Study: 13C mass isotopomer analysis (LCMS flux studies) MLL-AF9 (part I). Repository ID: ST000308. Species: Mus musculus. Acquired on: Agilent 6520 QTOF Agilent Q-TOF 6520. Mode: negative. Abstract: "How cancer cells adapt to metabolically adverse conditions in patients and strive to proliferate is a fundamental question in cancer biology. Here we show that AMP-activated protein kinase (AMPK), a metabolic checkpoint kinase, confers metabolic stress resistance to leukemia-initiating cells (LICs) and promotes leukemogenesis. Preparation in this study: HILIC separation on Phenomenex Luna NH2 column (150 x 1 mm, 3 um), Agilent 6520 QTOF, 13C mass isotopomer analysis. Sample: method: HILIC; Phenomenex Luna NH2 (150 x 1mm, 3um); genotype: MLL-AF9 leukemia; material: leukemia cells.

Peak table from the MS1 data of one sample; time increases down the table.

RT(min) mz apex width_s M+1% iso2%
11.92 331.918 1.9e3 95 - -
11.94 772.514 1.7e3 94 - -
11.94 347.088 1.3e3 14 - -
11.97 241.093 1.6e3 8 - -
11.99 134.894 2.3e3 138 - -
11.99 170.044 1.6e3 9 - -
12.01 314.118 4.6e3 8 - -
12.01 378.239 2.5e3 12 26 -
12.01 804.561 1.6e3 43 - -
12.01 285.098 1.5e3 31 - -
12.01 670.220 1.5e3 44 - -
12.02 412.075 2.1e3 10 - -
12.02 160.841 2.1e3 134 - -
12.02 87.009 1.5e3 8 - -
12.02 466.156 1.3e3 6 - -
12.04 210.932 1.9e3 15 - -
12.07 411.124 3.0e3 11 - -
12.09 197.806 1.9e3 137 - -
12.09 317.097 1.3e3 17 - -
12.11 328.061 6.0e3 9 - -
12.11 299.024 5.3e3 10 - -
12.11 394.061 1.3e3 8 - -
12.12 195.810 1.9e3 133 - -
12.12 430.038 1.6e3 8 - -
12.17 445.139 1.5e3 15 - -
12.19 507.204 4.9e3 10 34 -
12.19 423.090 1.3e3 20 - -
12.21 312.907 4.2e3 154 - -
12.21 284.071 1.2e3 4 - -
12.22 722.511 3.7e3 161 - -
12.24 259.920 3.5e3 135 - -
12.24 276.931 3.0e3 119 - -
12.24 266.804 1.3e3 8 - -
12.26 261.055 1.7e3 44 - -
12.26 217.009 1.4e3 9 - -
12.26 313.907 1.4e3 31 - -
12.27 818.590 5.2e3 165 - -
12.27 314.904 2.3e3 66 - -
12.27 276.048 1.6e3 77 - -
12.29 311.912 1.4e3 39 - -
12.31 452.168 1.3e3 5 - -
12.32 871.691 1.2e3 6 - -
12.34 331.101 2.4e3 49 - -
12.34 324.092 2.1e3 9 - -
12.34 445.133 1.6e3 42 - -
12.34 423.096 1.4e3 11 - -
12.36 347.089 2.0e3 58 - -
12.36 401.038 1.3e3 25 - -
12.37 326.038 1.4e3 19 - -
12.39 282.064 2.0e3 13 - -
12.39 821.573 1.6e3 24 - -
12.39 271.096 1.5e3 26 - -
12.39 390.129 1.3e3 51 - -
12.41 423.089 1.3e3 5 - -
12.42 243.062 2.0e3 9 - -
12.44 283.068 5.1e3 9 31 -
12.44 151.027 2.1e3 12 - -
12.44 271.156 2.1e3 110 - -
12.44 391.025 1.8e3 8 - -
12.44 290.065 1.8e3 16 - -
12.44 291.067 1.5e3 10 - -
12.46 143.105 1.8e3 9 - -
12.46 207.066 1.8e3 10 - -
12.46 233.058 1.2e3 30 - -
12.49 274.140 5.1e3 12 - -
12.52 336.897 1.5e3 69 - -
12.54 529.170 2.2e3 20 39 -
12.54 306.074 1.8e3 42 - -
12.54 210.934 1.5e3 9 - -
12.54 822.568 1.5e3 96 - -
12.54 472.245 1.4e3 41 - -
12.56 249.033 5.5e3 13 - -
12.56 162.838 2.1e3 107 - -
12.56 248.043 1.8e3 43 - -
12.57 423.096 1.3e3 7 - -
12.59 327.032 3.3e3 42 26 -
12.59 849.644 1.5e3 89 - -
12.59 271.098 1.4e3 19 - -
12.59 235.179 1.3e3 36 - -
12.59 620.301 1.2e3 6 - -
12.59 619.238 1.2e3 43 - -
12.61 231.062 2.5e3 33 - -
12.61 329.092 1.7e3 27 - -
12.61 821.571 1.5e3 11 - -
12.62 208.933 4.2e3 71 - -
12.62 217.008 1.6e3 4 - -
12.62 748.521 1.4e3 29 - -
12.62 156.077 1.4e3 24 - -
12.62 401.043 1.3e3 13 - -
12.64 172.957 5.4e3 85 - -
12.64 204.086 2.0e3 8 - -
12.64 326.035 1.6e3 28 - -
12.66 470.251 1.6e3 6 - -
12.67 210.931 1.9e3 42 - -
12.69 174.105 4.9e3 35 - -
12.69 674.200 1.6e3 178 - -
12.71 124.014 3.9e3 8 - -
12.71 211.077 1.9e3 34 - -
12.71 330.080 1.6e3 59 - -
12.72 209.079 3.8e3 35 - -
